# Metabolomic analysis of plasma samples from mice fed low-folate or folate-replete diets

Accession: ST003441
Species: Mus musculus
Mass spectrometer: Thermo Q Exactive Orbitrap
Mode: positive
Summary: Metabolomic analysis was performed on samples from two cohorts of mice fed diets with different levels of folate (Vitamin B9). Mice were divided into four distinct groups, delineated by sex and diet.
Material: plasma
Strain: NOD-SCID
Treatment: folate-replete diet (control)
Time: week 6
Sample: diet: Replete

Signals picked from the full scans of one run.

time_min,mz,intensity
5.36,90.066,1.2e5
5.36,258.145,1.2e5
5.36,195.088,9.7e4
5.36,173.117,9.1e4
5.36,84.620,8.9e4
5.36,139.087,8.2e4
5.38,621.313,5.6e5
5.38,455.188,4.8e5
5.38,841.066,3.6e5
5.38,294.154,3.6e5
5.38,144.066,3.2e5
5.38,132.066,2.7e5
5.38,92.639,2.4e5
5.38,231.143,2.1e5
5.38,128.954,1.2e5
5.38,244.111,1.0e5
5.38,201.087,9.1e4
5.38,144.081,8.8e4
5.38,850.397,7.9e4
5.40,237.123,2.5e5
5.40,423.183,2.1e5
5.40,250.080,1.4e5
5.40,847.725,1.4e5
5.40,195.123,1.1e5
5.40,92.713,9.6e4
5.40,213.160,9.4e4
5.40,396.916,9.0e4
5.40,171.117,8.8e4
5.40,228.232,8.5e4
5.40,333.115,8.0e4
5.42,228.098,4.7e5
5.42,148.097,3.5e5
5.42,175.123,1.8e5
5.42,151.112,1.0e5
5.42,137.082,1.0e5
5.42,391.960,9.4e4
5.42,138.066,9.2e4
5.42,191.169,9.1e4
5.42,136.087,9.0e4
5.42,161.096,8.9e4
5.42,785.649,8.9e4
5.42,862.434,8.6e4
5.42,87.175,8.1e4
5.42,240.078,7.8e4
5.44,135.096,2.5e5
5.44,574.317,2.0e5
5.44,140.071,8.3e4
5.46,429.132,8.4e5
5.46,135.144,1.2e5
5.46,297.160,1.1e5
5.46,136.108,9.8e4
5.46,198.112,7.5e4
5.48,210.899,7.6e4
5.52,324.845,2.6e5
5.52,322.847,2.2e5
5.52,151.097,1.7e5
5.52,122.071,8.5e4
5.54,430.302,4.1e5
5.54,182.027,2.2e5
5.56,102.066,1.1e6
5.56,130.159,5.0e5
5.56,326.844,1.3e5
5.56,261.121,1.1e5
5.60,514.312,5.1e5
5.60,85.076,4.8e5
5.60,98.071,2.0e5
5.60,431.305,1.1e5
5.60,97.076,8.3e4
5.60,522.379,7.8e4
5.62,186.185,1.5e5
5.64,121.072,8.1e5
5.64,262.165,6.3e5
5.64,132.096,4.2e5
5.64,132.062,2.6e5
5.64,231.074,1.8e5
5.64,215.035,1.8e5
5.64,86.075,1.4e5
5.64,94.065,1.2e5
5.64,252.049,1.1e5
5.64,416.028,1.0e5
5.66,144.102,5.4e5
5.66,235.050,2.5e5
5.66,136.076,2.4e5
5.66,221.035,2.1e5
5.66,705.580,1.2e5
5.68,133.099,3.0e5
5.68,86.094,2.5e5
5.68,139.114,1.2e5
5.70,146.118,1.9e5
5.70,86.117,1.9e5
5.70,139.124,1.1e5
5.70,371.217,1.0e5
5.70,141.123,8.4e4
5.70,251.054,8.1e4
5.72,192.066,5.2e5
5.72,135.096,2.7e5
5.72,135.143,1.4e5
5.72,87.510,1.2e5
5.72,140.125,1.0e5
5.72,748.272,9.9e4
5.72,237.048,9.9e4
5.72,223.033,9.0e4
5.74,132.107,5.2e5
5.74,176.066,3.7e5
5.74,91.107,2.6e5
5.74,135.107,2.2e5
5.74,146.060,1.6e5
5.74,132.110,1.3e5
5.74,303.071,1.2e5
5.74,132.085,8.2e4
5.75,138.116,7.2e5
5.75,132.106,4.0e5
5.75,873.116,3.0e5
5.75,84.508,1.8e5
5.75,515.316,1.8e5
5.75,316.137,1.3e5
5.75,90.066,1.0e5
5.75,180.146,9.1e4
5.75,733.556,8.7e4
5.75,152.082,7.9e4
5.75,84.620,7.6e4
5.77,173.129,3.1e5
5.77,248.170,3.0e5
5.77,132.109,2.8e5
5.77,132.063,2.6e5
5.77,116.107,2.4e5
5.77,129.066,2.0e5
5.77,86.100,1.5e5
5.77,830.744,1.5e5
5.77,164.071,1.4e5
5.77,848.391,1.0e5
5.77,183.083,9.6e4
5.77,849.728,9.5e4
5.79,229.118,1.9e5
5.79,875.120,1.9e5
5.79,92.082,1.8e5
5.79,226.119,1.7e5
5.79,873.449,1.6e5
5.79,96.864,1.6e5
5.79,861.087,1.3e5
5.79,96.901,1.2e5
5.79,96.826,1.1e5
5.79,362.138,1.0e5
5.79,394.189,8.8e4
5.81,193.095,1.3e5
5.81,87.093,1.2e5
5.81,84.620,9.0e4
5.83,151.144,3.6e5
5.83,139.112,1.1e5
5.83,421.200,8.4e4
5.83,143.082,8.2e4
5.83,866.095,8.0e4
5.83,221.092,7.5e4
5.85,836.410,5.1e5
5.85,370.233,2.6e5
5.85,621.815,2.4e5
5.85,187.058,1.9e5
5.85,838.626,1.2e5
5.85,258.145,1.2e5
5.85,142.050,1.2e5
5.85,96.826,9.6e4
5.85,251.054,9.0e4
5.85,406.208,8.7e4
5.85,92.822,8.0e4
5.87,836.076,1.0e6
5.87,204.111,5.6e5
5.87,270.145,1.8e5
5.87,860.419,1.6e5
5.87,92.602,1.5e5
5.87,124.039,1.5e5
5.87,172.097,1.2e5
5.87,805.553,1.1e5
5.87,90.065,1.0e5
5.87,170.118,8.7e4
5.89,85.028,7.2e5
5.89,676.207,1.8e5
5.89,204.106,1.4e5
5.89,219.174,1.3e5
5.89,212.897,9.5e4
5.91,434.334,1.5e5
5.91,160.097,1.0e5
5.91,212.128,9.5e4
5.91,226.108,8.9e4
5.91,156.102,8.0e4
5.93,202.119,1.1e6
5.93,158.081,1.4e5
5.93,847.726,1.3e5
5.93,128.082,9.9e4
5.93,154.086,9.5e4
5.93,204.089,9.0e4
5.93,137.096,8.6e4
5.95,205.121,3.4e5
5.95,446.121,1.7e5
5.95,87.511,1.3e5
5.95,115.087,1.2e5
5.95,830.086,1.2e5
5.95,154.044,1.1e5
5.95,92.822,1.0e5
5.95,140.082,9.9e4
5.95,128.954,7.8e4
5.97,121.028,9.5e5
5.97,172.170,8.7e5
5.97,112.051,7.2e5
5.97,160.133,4.4e5
5.97,167.082,3.8e5
5.97,400.244,2.8e5
5.97,840.398,2.8e5
5.97,109.101,2.2e5
5.97,142.123,9.9e4
5.97,115.123,9.8e4
5.97,171.117,8.5e4
5.99,383.217,6.3e5
5.99,135.108,2.7e5
5.99,92.083,2.5e5
5.99,102.091,1.7e5
5.99,86.951,1.3e5
5.99,100.112,1.3e5
5.99,218.042,1.2e5
5.99,171.076,1.2e5
5.99,269.124,1.2e5
5.99,195.123,1.0e5
6.01,84.044,5.1e5
6.01,204.131,4.7e5
6.01,621.313,4.4e5
6.01,842.401,4.0e5
6.01,155.107,3.7e5
6.01,204.047,3.6e5
6.01,250.074,2.5e5
6.01,271.140,2.4e5
6.01,212.015,1.9e5
6.01,136.064,1.8e5
6.01,186.113,1.7e5
6.01,89.618,1.1e5
6.01,815.631,9.9e4
6.01,92.785,8.6e4
6.01,173.117,8.5e4
6.03,145.050,1.1e6
6.03,116.071,1.0e6
6.03,204.044,2.7e5
6.03,204.198,2.2e5
6.03,140.118,1.5e5
6.03,804.736,1.2e5
6.03,150.066,9.3e4
6.03,206.040,8.6e4
6.05,92.046,4.7e5
6.05,621.062,3.9e5
6.05,142.086,2.3e5
6.05,92.602,1.6e5
6.05,87.511,1.6e5
6.05,96.863,1.5e5
6.05,432.105,1.3e5
6.05,151.112,1.2e5
6.05,828.549,1.2e5
6.05,109.076,1.1e5
6.05,252.048,9.8e4
6.05,125.083,9.5e4
6.05,838.625,9.2e4
6.07,168.090,1.1e6
6.07,829.419,1.1e6
6.07,168.077,6.7e5
6.07,840.732,3.7e5
6.07,127.073,3.5e5
6.07,196.060,3.0e5
6.07,137.027,1.7e5
6.07,184.058,1.7e5
6.07,366.210,1.3e5
6.07,185.092,1.1e5
6.07,92.713,7.9e4
6.09,874.453,6.9e5
6.09,392.287,6.3e5
6.09,193.155,3.4e5
6.09,756.551,3.3e5
6.09,84.396,2.8e5
6.09,123.964,2.4e5
6.09,212.178,2.2e5
6.09,107.070,2.1e5
6.09,733.556,1.8e5
6.09,228.123,1.6e5
6.09,89.617,1.1e5
6.11,872.782,8.0e5
6.11,212.106,4.2e5
6.11,829.752,3.8e5
6.11,747.270,3.6e5
6.11,96.827,1.1e5
6.11,92.822,1.1e5
6.12,132.095,7.7e5
6.12,308.047,3.9e5
6.12,137.051,3.8e5
6.12,173.154,3.8e5
6.12,156.077,3.3e5
6.12,177.088,2.9e5
6.12,212.081,2.7e5
6.12,80.049,2.3e5
6.12,87.093,1.9e5
6.12,74.087,1.8e5
6.12,549.311,1.5e5
6.12,165.088,1.3e5
6.12,87.175,1.2e5
6.14,873.784,7.7e5
6.14,91.107,4.2e5
6.14,560.153,3.1e5
6.14,132.141,3.1e5
6.14,309.042,2.6e5
6.14,86.951,2.0e5
6.14,134.109,1.7e5
6.14,96.864,1.7e5
6.14,96.901,1.4e5
6.14,210.113,1.2e5
6.14,380.173,1.2e5
6.16,202.180,8.7e5
6.16,138.116,8.4e5
6.16,502.157,5.5e5
6.16,874.787,5.1e5
6.16,132.096,5.0e5
6.16,87.399,3.8e5
6.16,814.626,3.3e5
6.16,158.118,3.2e5
6.16,873.116,3.1e5
6.16,84.396,2.9e5
6.16,135.096,2.2e5
6.16,119.035,1.8e5
6.16,422.184,1.6e5
6.16,106.086,1.6e5
6.16,92.676,1.6e5
6.16,235.050,1.4e5
6.16,90.066,1.4e5
6.16,313.051,1.3e5
6.16,251.047,1.2e5
6.16,219.174,9.2e4
6.18,235.165,9.1e5
6.18,138.043,8.2e5
6.18,132.107,5.1e5
6.18,734.568,3.8e5
6.18,134.106,3.3e5
6.18,199.091,3.1e5
6.18,548.809,2.9e5
6.18,748.272,2.4e5
6.18,86.075,2.1e5
6.18,132.109,1.6e5
6.18,525.374,1.5e5
6.18,245.186,1.4e5
6.18,89.618,1.4e5
6.18,139.075,1.2e5
6.18,123.081,1.1e5
6.20,332.096,5.0e5
6.20,159.028,4.6e5
6.20,836.609,3.9e5
6.20,184.108,2.7e5
6.20,537.169,2.5e5
6.20,139.050,2.4e5
6.20,92.083,2.3e5
6.20,215.103,1.9e5
6.20,185.165,1.8e5
6.20,147.984,1.8e5
6.20,396.168,1.7e5
6.20,575.124,1.6e5
6.20,141.123,1.6e5
6.20,92.639,1.5e5
6.20,240.096,1.3e5
6.22,119.083,9.7e5
6.22,313.176,3.5e5
6.22,284.124,1.6e5
6.22,232.129,1.5e5
6.22,217.107,1.4e5
6.22,126.091,1.4e5
6.22,90.177,8.8e4
6.24,763.593,2.0e5
6.24,841.068,1.6e5
6.24,292.066,1.3e5
6.24,127.050,1.1e5
6.26,118.053,8.3e5
6.26,270.091,7.9e5
6.26,136.097,3.3e5
6.26,118.122,3.1e5
6.26,219.098,2.3e5
6.26,904.588,1.5e5
6.26,269.095,1.4e5
6.26,212.897,1.1e5
6.26,190.098,1.0e5
6.28,121.966,4.2e5
6.28,134.081,3.1e5
6.28,249.152,2.5e5
6.28,148.060,2.3e5
6.28,128.071,2.2e5
6.28,840.398,1.7e5
6.30,134.035,1.1e6
6.30,87.399,3.6e5
6.30,88.039,1.1e5
6.32,147.063,4.9e5
6.32,732.552,2.5e5
6.32,207.103,2.1e5
6.32,194.022,1.7e5
6.32,92.639,1.6e5
6.32,434.334,1.5e5
6.32,84.620,1.4e5
6.32,98.984,9.0e4
6.34,186.124,3.8e5
6.34,87.026,3.8e5
6.34,879.769,2.0e5
6.34,110.071,2.0e5
